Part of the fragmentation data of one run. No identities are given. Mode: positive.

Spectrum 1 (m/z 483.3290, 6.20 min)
Product m/z|int
97.0250|14
97.0815|15
100.1131|18
114.0913|100
140.1133|20
144.1042|17
155.1295|32
192.1388|14
195.1570|21
196.1667|26
197.1733|15
210.1453|53
228.1570|25
231.1803|15
241.1734|16
247.1975|44
266.2079|14
267.1452|15
268.2140|18
268.2212|51
268.7228|14
276.7233|27
295.6822|14
323.2377|23
325.2704|28
326.2858|26
337.2155|23
340.2809|23
341.2511|17
361.3032|25
362.2120|17
379.3040|21
409.8295|18
423.2475|17
434.3348|17
452.3714|21

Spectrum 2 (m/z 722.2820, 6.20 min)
Product m/z|int
120.0795|4
172.1376|2
287.1241|2
302.1180|2
315.1140|100
316.1172|19
360.1365|2
378.1526|2
387.1932|2
394.1972|3
405.1979|2
408.2477|2
437.1793|3
447.1699|6
448.1813|4
465.1759|2
466.1754|2
501.1987|2
512.4025|3
518.1930|3
519.2113|2
545.5964|2
546.3061|3
557.1768|2
559.6884|4
572.2341|5
617.2623|3
629.2573|2
654.4396|2
660.3227|2
663.4093|2
704.2750|8
704.2982|11
705.2821|6
715.0138|4
722.2915|7

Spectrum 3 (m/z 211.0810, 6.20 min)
Product m/z|int
91.0539|14
91.0600|9
105.0743|7
115.0560|17
128.0612|13
129.0726|11
141.0701|54
142.0782|7
142.0928|10
143.0852|10
152.0665|9
153.0676|23
153.0773|24
154.0833|16
155.0838|43
155.0968|8
156.0858|12
165.0708|15
165.0800|12
166.0745|13
166.0848|8
167.0850|51
168.0958|37
168.1055|6
170.0784|6
178.0795|100
179.0797|11
179.0883|7
181.0662|81
183.0801|7
183.1141|14
193.0888|7
193.1058|14
194.1157|15
195.0849|18
196.0916|52

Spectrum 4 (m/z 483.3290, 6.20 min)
Product m/z|int
100.1108|17
100.1159|21
111.0677|15
114.0862|23
114.0960|100
194.1629|17
196.1728|18
209.1658|16
210.1493|47
227.1737|15
228.1593|17
264.1943|33
268.2111|20
268.2265|18
268.7197|67
292.2358|22
296.2550|29
322.2482|37
325.2576|18
326.2749|25
333.7603|14
337.1666|16
344.2473|14
350.1885|18
356.2365|17
366.2079|15
381.2954|24
417.8515|18
433.3204|43
436.3511|16
438.3475|15
438.8510|31
441.7747|15
442.0608|15
448.2885|18
465.2731|20

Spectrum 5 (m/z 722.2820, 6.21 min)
Product m/z|int
120.0814|8
230.1327|6
287.1196|5
304.1338|5
315.1132|100
316.1176|16
316.1292|7
318.1102|5
365.7427|5
414.1631|6
421.1977|5
426.2202|4
429.1711|5
447.1661|12
465.1783|7
490.2267|7
515.3341|8
518.1923|7
518.2140|8
519.2322|4
530.1942|5
617.2386|5
621.2346|4
633.2391|4
650.2994|6
651.5140|6
652.2714|5
679.2955|6
693.9926|5
701.8449|7
704.2787|6
705.2527|4
705.3005|5
705.3186|7
715.0269|6
722.2822|5

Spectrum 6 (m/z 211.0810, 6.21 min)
Product m/z|int
91.0557|30
105.0693|9
115.0558|35
116.0637|7
128.0651|11
129.0682|19
141.0703|30
142.0739|7
151.1537|8
152.0637|16
153.0697|37
153.0771|26
154.0766|9
154.0854|10
155.0844|57
155.0938|9
165.0651|7
165.0793|14
166.0735|9
167.0887|42
168.0963|40
169.0980|10
178.0798|100
179.0870|5
181.0650|59
181.0732|17
181.1057|6
182.0680|7
182.0749|15
192.0994|7
193.0995|17
193.1091|12
195.0819|18
195.0996|6
196.0916|40
197.0964|10

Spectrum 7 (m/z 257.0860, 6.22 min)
Product m/z|int
79.0551|9
91.0550|100
103.0584|17
105.0352|47
105.0711|22
115.0565|12
117.0689|22
128.0566|11
128.0653|25
129.0684|39
131.0861|32
141.0705|34
142.0737|14
142.0845|13
143.0814|11
143.0889|18
145.0262|10
145.0641|14
147.0430|9
153.0714|20
154.0817|18
155.0867|95
157.1022|10
159.0747|9
159.0837|9
168.0867|13
168.0948|25
169.1073|9
171.0836|30
178.0769|22
181.0645|9
183.1169|41
193.1017|9
196.0874|12
211.1119|16
228.1753|17

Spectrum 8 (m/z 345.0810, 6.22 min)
Product m/z|int
84.0960|27
100.1107|30
101.0611|30
104.0473|23
113.0552|29
136.0805|33
142.0650|27
143.0906|34
149.1008|23
156.1049|25
159.1173|31
179.0757|30
181.0828|23
181.1015|27
187.0834|42
195.1060|26
200.0750|39
213.1937|55
219.1575|100
221.1175|24
221.9529|38
227.1226|50
236.1598|44
245.2155|23
263.1665|28
263.1791|79
264.1928|32
264.2061|69
267.0218|36
285.0818|48
287.0430|25
287.1399|23
300.2031|33
305.1508|61
305.1926|43
310.2561|39

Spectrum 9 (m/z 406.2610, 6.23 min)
Product m/z|int
100.1095|19
110.1017|18
114.0965|26
123.0731|16
128.0757|18
135.0806|17
136.0887|17
152.0773|19
157.1060|21
168.0764|23
192.1095|24
196.1691|18
201.0199|17
203.1702|24
206.1226|17
210.1463|22
220.1875|29
228.1556|25
234.9624|18
245.1001|20
246.0443|16
280.1089|16
307.1642|39
309.2289|26
319.1830|16
319.2150|17
345.1607|16
349.1580|22
349.1799|20
365.1710|16
366.1872|19
366.2042|30
389.2127|100
389.2359|41
392.2782|18
406.2615|22

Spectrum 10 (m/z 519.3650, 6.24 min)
Product m/z|int
94.0736|48
114.0905|66
117.0733|39
126.1252|37
140.0748|36
149.1385|51
150.0976|38
171.1062|39
196.1762|45
233.1263|45
244.0783|36
248.0592|77
248.1379|36
261.1208|80
275.1253|48
277.2040|39
279.2189|53
294.1476|38
297.8963|52
321.1418|36
326.2802|55
333.1996|38
333.7805|53
338.2099|55
348.9423|38
384.2646|45
398.2256|41
405.2476|37
406.8699|38
443.2334|54
470.2672|50
479.1363|38
481.0972|37
502.2739|45
510.2855|100
511.7825|49

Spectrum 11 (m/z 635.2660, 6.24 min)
Product m/z|int
114.0965|3
125.0233|4
184.0748|4
228.1459|2
236.0224|3
244.0925|2
250.1591|2
252.1652|2
273.2011|3
282.2025|4
313.7414|3
328.6616|3
329.1345|100
330.1399|12
377.6907|4
385.7649|4
400.1582|2
477.1788|3
485.4626|3
490.1466|2
507.2117|2
521.3674|3
526.2605|2
532.5651|5
560.2078|3
561.1945|4
574.3190|3
579.2756|3
616.3919|3
617.2623|2
618.3538|3
623.4880|3
626.8282|3
627.7689|2
635.2676|7

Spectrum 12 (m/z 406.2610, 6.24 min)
Product m/z|int
114.0949|89
122.1023|40
123.0788|100
139.0363|42
145.1434|54
173.0639|50
189.1246|43
197.0561|48
235.2164|36
239.0777|35
239.1803|41
243.1810|41
247.0469|37
247.1114|39
248.1345|59
260.1248|35
261.1619|55
285.1826|35
289.1858|59
290.1437|47
303.1454|59
305.1322|45
315.2285|44
319.1848|49
325.1631|50
326.1177|37
333.1644|62
347.1860|74
348.1847|36
349.2023|63
370.0672|69
389.2033|65
389.2268|50
389.2437|55
390.2450|42
406.2615|54

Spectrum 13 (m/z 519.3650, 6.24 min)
Product m/z|int
98.0936|52
114.0863|96
114.0968|100
135.0829|62
148.0797|58
161.0971|48
207.0748|50
228.1507|66
228.1606|87
255.0915|50
268.2147|64
299.1549|61
304.7644|57
318.1020|55
322.2422|83
339.2831|51
353.7293|80
386.3021|46
395.2956|69
424.3275|62
437.1586|57
453.0198|49
456.2078|67
459.2530|66
475.2535|48
481.9170|57
491.2790|50
493.8268|57
502.3917|61
503.2731|55
510.2637|47
510.2857|98
511.7811|51

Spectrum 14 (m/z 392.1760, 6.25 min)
Product m/z|int
100.1121|47
109.0687|28
112.1104|66
114.1006|33
120.0857|28
175.1134|57
185.1007|43
196.1014|29
197.0900|40
208.1189|35
233.1163|38
237.1097|63
249.1110|29
261.2014|61
266.1277|34
266.2170|55
276.1605|30
291.1391|38
292.1180|38
300.1758|29
303.0438|30
305.1757|66
310.1090|37
317.1756|100
318.1891|50
335.1778|39
335.1900|50
335.2359|59
336.0754|30
351.1486|35
351.1720|36
351.2104|32
374.1841|43
374.2025|31
375.2091|67
392.1755|60

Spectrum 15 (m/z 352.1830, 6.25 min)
Product m/z|int
107.8535|4
109.0619|4
111.0477|6
111.0536|9
112.1202|4
121.0996|4
124.1052|4
131.0821|4
135.1216|4
137.0603|100
138.0600|4
147.1219|4
149.0977|4
149.1067|5
154.0469|5
164.1125|6
169.1224|3
171.1219|5
181.0830|4
189.1652|4
203.1798|4
203.1868|4
207.1368|3
221.1068|5
231.1775|8
249.1828|5
251.1391|4
260.8958|9
270.1502|4
271.1456|4
277.1851|14
293.1859|4
295.1554|4
307.1152|5
335.1452|3
352.1871|4

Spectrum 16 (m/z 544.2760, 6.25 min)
Product m/z|int
99.0523|59
114.0940|56
140.0527|40
145.0985|42
199.0975|38
229.1558|54
232.1526|45
251.1720|44
265.1124|43
285.0707|60
294.0613|43
303.1659|41
328.0797|41
350.2216|39
375.2160|38
409.2104|64
413.1364|48
422.1532|43
425.3207|78
432.1780|52
434.2318|43
444.7809|42
453.8349|61
459.1155|76
461.1628|39
470.2805|100
471.7177|39
479.3802|44
481.2890|44
486.1694|40
503.1509|40
525.3058|80
527.2464|44
532.9360|78

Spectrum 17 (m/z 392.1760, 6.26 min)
Product m/z|int
100.1124|35
107.0857|35
111.0797|27
111.0879|30
114.0898|58
114.0973|36
120.0563|53
123.0452|25
125.1053|64
148.0511|27
155.1331|26
167.0382|28
194.0832|38
210.1021|32
213.0239|65
221.0783|38
226.1559|35
249.1522|31
257.1526|33
265.1168|100
276.0174|26
303.1643|29
305.1986|48
311.0573|46
317.1793|38
318.1720|25
326.2264|55
332.1494|31
335.1645|27
335.1909|34
336.1901|32
347.1036|25
351.1509|45
351.1721|49
374.2124|35
392.1741|72

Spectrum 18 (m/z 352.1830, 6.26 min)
Product m/z|int
81.0706|5
93.0689|9
107.0903|7
109.0648|8
114.0908|6
121.1033|8
123.0392|6
123.0898|5
135.1162|5
137.0609|100
148.1299|6
154.0475|5
156.0944|5
163.0768|5
176.1248|5
179.1151|5
181.0866|11
198.1636|5
203.1923|8
209.1259|6
223.0946|10
231.1902|8
236.1353|5
249.1844|10
253.0895|5
253.1457|5
254.2034|5
269.0872|8
271.2162|5
277.1786|18
277.1944|6
278.1796|5
291.1667|7
292.1633|11
292.2079|10
311.1320|9

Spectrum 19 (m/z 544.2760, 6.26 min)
Product m/z|int
100.0787|74
118.0937|36
145.1083|35
153.1004|61
164.1046|35
167.1113|38
184.0903|48
197.0847|59
208.1004|48
210.1402|41
248.1055|47
254.0720|40
261.1127|90
288.1459|37
303.1793|46
338.6537|72
343.1656|35
353.1659|41
374.2032|35
376.4103|38
396.6892|69
421.6794|56
444.3130|100
444.3298|37
446.3568|37
458.2918|45
467.7426|54
472.3765|41
490.3897|89
520.3102|68
526.2951|44
527.2359|51
527.2786|42
535.8569|65
536.3862|41

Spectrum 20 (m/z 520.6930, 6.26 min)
Product m/z|int
114.0854|34
114.0908|69
120.0584|31
139.0795|28
155.1290|26
196.1740|31
210.1519|35
213.1861|32
213.1967|59
219.1019|37
220.1928|24
221.1184|39
227.1689|30
228.1665|100
244.1518|34
267.1222|26
276.7370|45
304.1240|24
320.3119|25
322.1744|26
348.2232|27
352.2932|47
359.7917|39
376.1938|26
380.2908|28
393.2020|25
415.1747|30
423.3038|30
445.2306|28
463.2122|25
476.2451|25
503.1309|25
503.2685|29
503.2932|28
503.3597|32
504.2916|25

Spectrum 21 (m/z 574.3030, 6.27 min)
Product m/z|int
207.0717|86
219.1097|69
294.1374|77
325.1580|85
460.4234|100
464.1829|81
523.2669|69
556.3600|85
566.7969|77

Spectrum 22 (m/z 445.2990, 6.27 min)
Product m/z|int
96.0784|17
114.0873|35
114.0929|100
115.0726|18
123.1192|17
135.0866|21
155.1378|43
161.1006|24
162.1320|18
180.0994|17
191.1233|17
196.1684|47
210.1489|32
213.1935|17
218.1286|17
242.1644|21
245.1298|25
258.1642|18
268.2120|17
271.1090|17
276.7283|20
277.2314|20
295.6810|26
297.9058|47
315.1244|18
322.2504|30
326.2791|42
333.2721|30
339.2766|23
347.2487|20
356.1826|18
384.2203|18
387.1861|31
427.3214|35
429.2708|27
435.3328|31

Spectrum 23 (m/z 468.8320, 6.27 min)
Product m/z|int
95.0966|6
112.1151|8
114.0924|100
138.1294|15
151.0870|11
155.1326|14
155.1454|8
196.1724|9
209.1636|10
210.1490|7
213.1976|17
236.1685|6
265.2237|6
266.2040|6
266.2247|10
279.2089|12
284.2264|6
297.7022|17
302.7346|6
304.7589|17
309.1724|6
337.1562|8
341.2339|6
342.1893|8
365.1701|6
368.7931|8
378.3129|20
379.3047|9
389.2527|8
397.2988|9
413.3586|8
429.1861|7
448.3585|10
451.2177|7
451.3017|20
452.2530|6

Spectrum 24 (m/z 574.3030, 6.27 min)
Product m/z|int
275.2260|83
372.7509|82
413.2663|100
460.2179|92

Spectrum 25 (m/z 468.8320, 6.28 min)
Product m/z|int
109.0686|8
112.1110|11
114.0910|100
115.0948|15
139.1164|14
166.1216|9
182.1547|9
196.1635|13
196.1715|13
209.1675|15
213.1983|18
216.1157|9
227.1791|9
248.2209|11
266.2301|14
268.1387|8
268.2171|10
279.1623|9
283.2332|8
283.2420|9
288.1725|9
295.1658|11
296.2319|9
296.2469|11
300.2709|8
304.7576|19
304.8238|12
341.2404|9
378.3261|12
379.2979|19
379.3207|10
388.2154|10
397.3089|14
410.2730|12
429.1535|9
451.3016|14

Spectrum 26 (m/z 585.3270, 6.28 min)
Product m/z|int
112.1159|34
135.0777|26
161.0843|28
165.0984|19
215.1430|24
225.1230|21
232.1815|18
236.1492|17
241.1187|32
285.0855|19
285.2048|64
323.1548|24
326.0913|18
328.1609|20
344.2607|22
367.0508|17
376.8033|21
414.2255|34
424.1904|17
437.2166|22
455.3422|21
460.3218|21
462.9361|21
469.2429|27
494.1804|20
495.2058|23
511.2820|18
540.1839|19
557.3349|22
560.2313|22
562.7748|23
566.2812|21
567.2538|18
567.2784|29
576.7713|27
585.3216|100

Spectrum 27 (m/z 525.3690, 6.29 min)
Product m/z|int
114.0869|44
114.0941|100
128.0759|33
133.0878|42
144.0773|81
161.0915|37
166.1240|35
203.1594|42
207.0675|37
210.1504|55
233.1217|45
245.1972|36
267.7201|31
282.1841|66
302.7399|42
309.0885|32
311.7607|34
325.1273|42
353.2899|42
386.2606|37
397.1683|43
397.3149|55
409.1971|57
416.3354|59
423.3515|36
443.0085|36
443.2324|42
490.3011|31
508.1992|32
508.2214|31
508.2388|36
509.2931|40
525.3715|83

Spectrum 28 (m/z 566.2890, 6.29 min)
Product m/z|int
112.1167|32
133.0748|53
165.0907|44
184.1101|34
223.1292|40
228.1647|39
239.1681|40
240.1364|38
251.0923|46
261.1113|43
265.1089|43
271.1627|31
277.2383|36
279.1516|31
285.1029|31
295.1184|99
295.1363|44
311.1198|35
311.1576|41
322.2491|33
326.2376|58
332.8394|38
365.2055|37
395.2304|33
416.2559|44
425.9228|33
451.2222|40
453.1658|63
454.2743|33
465.1186|46
507.1414|44
507.2010|100
530.2919|39
531.3228|61
548.3520|89
548.8593|32

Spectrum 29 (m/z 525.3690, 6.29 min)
Product m/z|int
89.0665|27
114.0880|27
114.0961|100
133.0831|35
139.0777|26
144.0758|18
177.1093|20
196.1651|27
196.1752|58
211.1814|25
220.1820|18
275.1383|31
295.1680|21
302.7448|39
309.2576|27
327.2880|26
337.1435|52
338.7637|17
341.2493|19
351.1674|20
352.7827|18
353.2878|30
397.2279|21
409.2349|18
425.3300|37
461.2250|31
463.2797|24
465.2116|19
470.3177|21
500.9104|17
502.9067|21
505.2825|19
508.2885|43

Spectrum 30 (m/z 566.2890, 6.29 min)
Product m/z|int
100.1162|5
114.0919|5
117.0595|4
121.0394|4
149.0232|5
165.1273|3
207.0662|4
251.0871|7
260.1735|4
268.2212|8
277.1552|6
288.1852|4
296.1255|4
325.7693|4
327.1256|6
339.1916|3
355.1474|4
361.2927|5
369.2853|4
373.2039|4
415.4704|3
421.1780|4
434.2106|3
443.8022|5
446.7923|4
452.8548|3
477.2183|5
520.2266|4
522.3574|4
528.3086|6
548.3143|4
548.3372|9
549.1246|4
549.2517|4
558.8292|3
566.2955|100

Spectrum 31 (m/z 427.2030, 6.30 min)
Product m/z|int
79.0644|15
100.1130|7
109.1067|12
113.0604|7
125.0927|8
142.1207|50
142.1283|28
152.9942|7
181.0875|7
183.0672|8
193.1172|13
197.0786|8
202.2041|8
211.0904|7
230.1374|7
238.1451|8
242.2117|59
269.0737|11
282.2275|7
283.1057|11
283.1442|10
291.2162|8
293.2230|10
310.1877|8
314.2397|17
349.2096|10
367.1826|13
367.2259|8
367.2423|13
369.2195|12
372.8375|7
386.1978|10
387.1870|8
387.2019|9
410.2402|10
427.2040|100

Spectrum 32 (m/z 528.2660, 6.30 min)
Product m/z|int
135.0809|48
150.0306|100
163.1325|77
178.0467|46
210.1444|44
210.1610|44
259.1212|63
266.1122|43
267.2195|43
270.0961|48
287.1587|49
295.9859|44
297.1882|73
304.2459|69
307.2133|46
312.2288|64
321.1916|66
353.1784|97
380.2823|74
398.2441|78
403.2235|51
425.1861|52
431.2035|68
431.2614|80
431.8441|44
451.8259|46
485.2627|57
487.2079|54
487.6852|81
492.6710|79
511.2783|53

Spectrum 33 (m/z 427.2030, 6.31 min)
Product m/z|int
132.0688|9
142.1227|100
157.0033|10
165.0243|9
182.1649|20
184.0988|14
195.0970|10
208.7928|12
211.0371|14
212.0565|9
226.0770|11
236.1091|12
239.1893|11
242.2066|35
242.2179|36
250.2215|9
261.0507|11
262.1288|10
265.1430|10
265.1882|13
299.0896|10
314.2350|18
325.1069|8
342.1985|9
366.1516|9
366.2031|10
368.1801|9
368.2726|14
387.1485|9
391.2072|10
392.2528|11
397.2186|12
401.2191|9
409.2730|9
409.2870|9
427.2020|91

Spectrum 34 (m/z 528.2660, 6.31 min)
Product m/z|int
87.0486|44
95.0494|34
137.0542|46
149.1320|35
173.0816|91
197.1712|47
207.0641|39
219.0977|39
227.1198|32
241.1096|68
250.0667|76
265.1252|44
276.7372|48
295.2091|39
316.7188|37
318.1739|100
325.1482|35
328.2173|47
345.1445|45
369.9796|64
392.2652|46
393.2173|67
406.8019|45
407.7352|32
428.2100|37
434.2142|36
471.2905|36
480.0210|51
486.1889|40
510.2117|43
510.2862|42
511.2513|68
511.3195|43

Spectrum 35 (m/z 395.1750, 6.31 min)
Product m/z|int
93.0740|15
129.0735|12
131.0984|14
137.0721|20
138.1321|12
143.1053|11
145.0968|11
155.0770|12
169.1055|18
175.1133|12
186.1162|13
195.1015|22
196.1022|25
197.0938|12
207.0883|12
231.1073|12
235.1725|12
238.2266|16
251.0523|14
251.1372|17
265.1474|21
269.0300|32
270.0299|12
281.1491|12
291.1577|15
310.2026|13
313.1849|38
313.1959|100
333.1678|11
333.2056|15
333.2454|12
337.1732|24
352.2083|15
377.1813|12
377.2007|26
395.1723|21

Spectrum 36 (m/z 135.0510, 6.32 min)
Product m/z|int
51.0166|3
77.0353|42
77.0411|57
78.0416|3
78.0475|7
79.0530|10
81.0696|2
91.0488|6
91.0570|30
92.0605|5
94.0392|3
95.0472|2
96.0539|2
105.0676|2
106.0675|2
107.0498|100
107.0856|5
108.0478|3
108.0529|8
115.0557|26
119.0409|2
119.0506|4
119.0845|2
120.0565|2
120.0897|2

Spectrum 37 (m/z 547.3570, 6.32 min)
Product m/z|int
105.0720|62
176.0506|41
184.1275|38
227.1777|60
233.0738|55
241.1063|59
246.1232|58
261.1407|49
294.1881|40
338.1241|40
358.7561|46
376.1678|38
391.1769|37
412.2331|64
436.2382|93
452.6508|65
458.1665|80
469.2835|36
470.3097|42
489.2237|37
494.6654|44
504.2403|65
504.3114|40
512.2972|100
530.1277|51
530.2994|45
530.3138|46
538.7764|37

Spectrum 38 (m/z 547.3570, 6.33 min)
Product m/z|int
110.1100|9
114.0927|11
114.0992|8
197.1226|6
235.1951|6
249.1119|6
266.1342|7
273.1197|9
283.1794|7
292.1158|10
296.2380|9
355.1621|7
361.1796|10
362.1911|8
395.8196|13
411.2947|11
418.1476|8
436.1890|6
458.7638|6
459.2315|7
466.4427|6
475.2058|9
475.2811|12
488.9541|6
489.2674|7
512.2729|12
512.2904|7
529.2938|6
530.3032|19
539.2892|8
547.3643|100

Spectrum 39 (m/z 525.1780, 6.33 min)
Product m/z|int
100.1156|20
114.0897|100
114.0973|64
121.1005|19
185.0552|22
220.1864|48
231.0933|19
266.2123|59
267.2316|19
283.2492|26
296.2427|73
297.1367|21
323.2341|25
339.1491|38
352.7913|82
361.7969|19
366.2042|21
368.7941|21
397.2978|28
409.1480|29
419.2289|21
421.2890|24
424.8344|34
425.3168|28
431.8309|27
434.1599|21
467.2776|22
489.3490|25
491.3964|30
491.4131|31
507.2124|19
507.3286|34
507.3631|32

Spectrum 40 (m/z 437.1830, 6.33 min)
Product m/z|int
86.0254|35
115.0789|38
123.0798|58
126.0914|45
130.0717|40
167.1100|41
169.0984|51
186.1225|48
193.1254|51
195.1118|35
207.1356|40
209.0792|47
223.0990|50
237.0903|44
249.1242|58
263.1265|100
277.1443|42
279.1176|41
289.1124|52
289.1554|38
308.1041|41
308.1219|98
310.1037|45
338.2053|38
350.7132|36
360.1766|40
375.1910|56
377.2010|73
378.1628|39
385.1229|47
391.1847|48
391.2218|62
391.2759|39
393.2159|38
397.1245|53
419.2450|62

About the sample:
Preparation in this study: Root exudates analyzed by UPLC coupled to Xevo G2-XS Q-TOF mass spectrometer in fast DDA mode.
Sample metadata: run type: pooled QC
Dataset: CoverCrop RootExudates LCMS/MS DDA
Tags: cover crops
